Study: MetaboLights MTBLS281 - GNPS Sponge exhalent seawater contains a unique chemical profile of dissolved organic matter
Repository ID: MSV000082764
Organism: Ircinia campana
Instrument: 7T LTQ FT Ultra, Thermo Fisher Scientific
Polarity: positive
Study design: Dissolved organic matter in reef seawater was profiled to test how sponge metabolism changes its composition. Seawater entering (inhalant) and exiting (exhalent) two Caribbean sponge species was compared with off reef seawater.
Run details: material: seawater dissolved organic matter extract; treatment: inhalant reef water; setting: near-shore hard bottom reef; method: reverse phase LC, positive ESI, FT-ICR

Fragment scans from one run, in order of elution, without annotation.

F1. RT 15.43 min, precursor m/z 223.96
    92.942   7
    151.097   5
    163.072   12
    164.187   9
    164.944   32
    167.142   6
    177.090   20
    177.989   11
    179.015   8
    180.048   6
    181.019   21
    182.907   23
    194.988   22
    196.177   11
    205.088   100
    206.023   80
    207.030   10
    209.047   6

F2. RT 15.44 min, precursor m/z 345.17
    218.081   3
    243.095   2
    257.242   2
    259.177   2
    261.189   5
    267.154   3
    273.096   3
    281.204   5
    283.085   5
    285.144   7
    299.127   18
    301.189   4
    309.149   10
    313.076   2
    317.041   6
    326.059   4
    327.030   100
    328.409   2

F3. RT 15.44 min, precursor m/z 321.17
    183.081   2
    217.241   4
    219.094   4
    233.224   3
    239.211   3
    243.105   4
    257.083   13
    259.059   4
    261.062   9
    273.110   2
    275.094   20
    277.242   7
    279.229   5
    285.088   15
    289.080   7
    293.197   3
    303.070   100
    304.033   3

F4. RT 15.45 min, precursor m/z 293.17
    157.072   2
    170.880   3
    189.180   2
    199.072   12
    217.159   4
    219.116   17
    220.164   9
    229.022   6
    231.092   6
    233.139   8
    247.169   16
    249.156   5
    251.144   7
    257.161   12
    263.199   3
    265.219   13
    275.006   100
    276.094   5

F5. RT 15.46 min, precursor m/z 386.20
    138.182   3
    161.178   4
    237.291   3
    277.045   3
    296.076   3
    297.230   3
    323.091   100
    326.302   5
    340.043   8
    341.173   13
    342.142   24
    342.977   5
    344.336   5
    350.201   10
    351.120   3
    358.154   7
    368.097   64
    369.162   20

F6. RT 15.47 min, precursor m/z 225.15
    109.061   5
    116.955   5
    147.179   7
    149.008   6
    161.188   7
    165.031   7
    166.150   5
    166.976   7
    169.066   5
    179.123   18
    181.116   10
    183.090   18
    183.973   7
    189.056   15
    197.157   11
    207.055   100
    208.169   7
    210.251   4

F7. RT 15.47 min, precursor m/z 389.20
    243.046   3
    273.216   3
    297.119   4
    301.994   3
    311.306   5
    317.204   3
    325.376   5
    327.198   5
    329.021   7
    335.181   5
    343.099   10
    344.259   5
    345.109   7
    353.220   14
    357.038   4
    361.106   4
    371.179   100
    372.232   5

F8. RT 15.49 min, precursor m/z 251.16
    105.017   3
    105.994   4
    159.112   3
    173.117   6
    175.023   3
    177.085   3
    187.036   7
    189.082   4
    191.150   8
    192.942   3
    195.054   4
    205.137   14
    207.161   4
    209.071   5
    215.059   11
    221.048   4
    223.126   6
    233.013   100

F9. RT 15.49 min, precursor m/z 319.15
    199.144   2
    213.046   2
    231.219   3
    245.268   2
    247.212   18
    249.157   3
    255.192   6
    257.008   3
    259.064   6
    261.257   5
    263.118   3
    273.045   19
    275.117   3
    277.203   4
    283.114   15
    291.162   9
    301.116   100
    302.021   3

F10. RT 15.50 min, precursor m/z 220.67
    161.080   4
    163.056   3
    164.033   2
    164.909   3
    174.055   3
    175.058   9
    176.064   3
    177.139   5
    178.043   8
    179.105   8
    185.067   2
    191.181   2
    192.017   7
    193.125   6
    202.056   26
    202.993   100
    204.110   3
    205.995   4

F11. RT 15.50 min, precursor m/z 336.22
    218.003   3
    254.112   6
    262.058   3
    276.229   3
    282.112   10
    288.015   4
    290.116   11
    290.972   8
    292.069   9
    293.187   3
    294.132   5
    300.081   19
    301.024   3
    304.118   6
    308.153   8
    318.151   100
    319.090   32
    322.217   4

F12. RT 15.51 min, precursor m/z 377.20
    193.017   2
    275.130   2
    287.116   3
    313.165   7
    314.997   2
    317.120   4
    323.159   6
    331.125   14
    332.137   6
    334.331   3
    340.241   2
    341.095   14
    342.123   2
    345.103   2
    349.211   3
    358.077   9
    359.084   100
    360.123   9

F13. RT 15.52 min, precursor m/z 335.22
    134.975   4
    157.051   4
    163.085   4
    253.126   3
    257.008   6
    263.176   5
    271.059   10
    273.089   4
    275.103   12
    277.077   4
    281.164   17
    289.064   16
    290.061   4
    291.125   5
    293.163   4
    299.173   30
    317.070   100
    318.174   4

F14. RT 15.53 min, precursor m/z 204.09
    84.067   2
    125.918   63
    137.933   15
    144.027   4
    155.951   2
    158.021   2
    159.097   2
    160.108   3
    161.166   2
    162.033   6
    162.990   2
    167.983   39
    176.058   10
    185.948   100
    186.915   7
    189.008   2

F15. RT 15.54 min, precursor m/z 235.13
    133.090   3
    147.153   4
    150.936   3
    159.061   2
    160.952   8
    171.176   3
    173.224   5
    175.108   14
    177.044   100
    179.000   22
    189.208   19
    191.182   6
    193.109   8
    199.022   6
    207.058   11
    217.034   67
    217.958   3
    235.128   26

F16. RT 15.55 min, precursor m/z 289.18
    188.985   3
    197.056   3
    199.185   4
    213.199   3
    215.170   5
    219.217   5
    227.201   3
    229.143   15
    231.017   7
    235.296   4
    243.054   13
    245.057   6
    247.106   4
    253.037   7
    257.012   4
    261.148   10
    271.123   100
    272.040   6

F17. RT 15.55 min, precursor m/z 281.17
    199.070   2
    207.151   2
    217.144   2
    219.192   3
    221.160   7
    223.207   3
    225.005   3
    231.126   2
    235.130   12
    236.036   2
    237.156   3
    239.120   2
    245.117   14
    248.996   4
    253.056   11
    263.079   100
    264.189   5
    266.244   2

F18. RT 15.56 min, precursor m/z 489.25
    361.159   4
    391.250   4
    407.217   3
    409.230   3
    425.090   9
    426.182   3
    427.065   3
    435.086   3
    443.082   10
    444.461   4
    445.309   5
    452.401   3
    453.207   25
    454.085   5
    461.003   4
    470.176   23
    471.111   100
    472.039   13

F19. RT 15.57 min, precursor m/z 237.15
    149.057   2
    153.197   3
    159.056   3
    163.013   3
    173.119   4
    175.184   2
    176.988   12
    178.072   3
    179.064   6
    191.017   23
    193.071   3
    195.029   14
    201.179   7
    205.080   3
    209.010   12
    218.961   100
    220.225   3
    221.960   2

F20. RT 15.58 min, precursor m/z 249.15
    139.061   3
    147.116   3
    161.151   3
    163.157   2
    171.002   2
    175.182   7
    185.213   6
    186.986   3
    189.106   9
    193.131   6
    203.058   17
    205.132   5
    207.198   5
    213.075   5
    221.075   7
    230.069   2
    231.013   100
    232.049   5

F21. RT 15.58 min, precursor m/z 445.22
    297.248   3
    317.018   4
    323.081   13
    339.002   3
    357.270   3
    381.217   9
    383.181   4
    385.286   3
    386.213   2
    391.268   6
    399.163   13
    400.293   4
    401.187   8
    409.156   22
    417.150   6
    426.054   9
    427.156   100
    427.936   7

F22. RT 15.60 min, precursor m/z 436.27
    273.089   9
    345.254   5
    346.656   3
    347.161   100
    349.317   3
    355.020   2
    363.045   8
    373.084   8
    390.386   7
    391.050   17
    392.131   3
    393.174   3
    400.198   4
    401.046   6
    408.172   4
    418.132   40
    419.149   31
    426.745   2

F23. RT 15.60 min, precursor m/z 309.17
    224.956   3
    231.076   3
    235.176   2
    239.051   3
    245.094   5
    247.220   3
    249.126   7
    252.736   2
    255.211   4
    263.073   13
    264.149   4
    267.081   5
    273.034   17
    276.968   4
    281.117   4
    290.170   7
    291.098   100
    292.017   4

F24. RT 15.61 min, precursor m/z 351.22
    246.961   3
    249.078   3
    273.115   2
    287.074   6
    288.163   2
    289.114   3
    291.169   8
    293.004   4
    305.042   18
    306.077   9
    307.041   4
    315.108   13
    319.209   3
    323.134   5
    332.250   4
    333.083   100
    334.110   7
    351.219   2

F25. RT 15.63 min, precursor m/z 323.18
    187.078   3
    219.110   3
    235.158   7
    239.021   2
    245.189   4
    249.230   5
    259.006   4
    261.039   2
    263.014   14
    265.117   3
    277.008   18
    279.184   6
    281.140   3
    287.175   8
    291.075   7
    295.127   8
    305.088   100
    306.239   8

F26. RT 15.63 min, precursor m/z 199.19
    68.963   9
    80.946   12
    83.031   11
    83.976   15
    96.016   9
    96.971   11
    98.022   12
    100.040   8
    101.002   9
    122.010   13
    129.089   9
    139.140   10
    155.104   13
    156.973   20
    162.906   19
    171.199   31
    181.048   100
    182.006   16

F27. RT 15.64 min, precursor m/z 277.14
    177.200   6
    187.196   5
    189.097   4
    193.198   3
    199.213   3
    203.082   4
    212.969   7
    216.971   10
    219.101   7
    231.085   15
    232.133   4
    233.091   6
    235.080   11
    241.145   10
    247.194   3
    249.044   9
    259.095   100
    259.958   6

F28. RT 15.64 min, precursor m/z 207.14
    108.982   7
    123.127   11
    131.174   5
    135.076   4
    137.032   5
    145.111   7
    147.029   21
    148.988   14
    150.949   19
    161.018   26
    163.087   5
    164.034   5
    165.044   24
    166.051   3
    171.013   8
    179.065   31
    189.074   100
    192.114   8

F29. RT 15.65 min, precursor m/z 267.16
    139.980   2
    151.196   3
    161.014   5
    189.134   4
    195.184   4
    203.169   2
    207.128   9
    208.090   3
    209.030   3
    211.025   3
    221.121   12
    224.159   3
    225.193   6
    231.071   14
    239.221   6
    248.308   4
    249.037   100
    250.149   3

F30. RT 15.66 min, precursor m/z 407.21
    213.042   3
    261.005   3
    279.289   3
    313.386   3
    318.988   3
    327.083   3
    343.183   7
    345.059   4
    347.266   5
    361.162   12
    363.317   5
    365.213   3
    371.077   23
    375.229   5
    379.343   4
    387.946   3
    389.120   100
    390.171   6
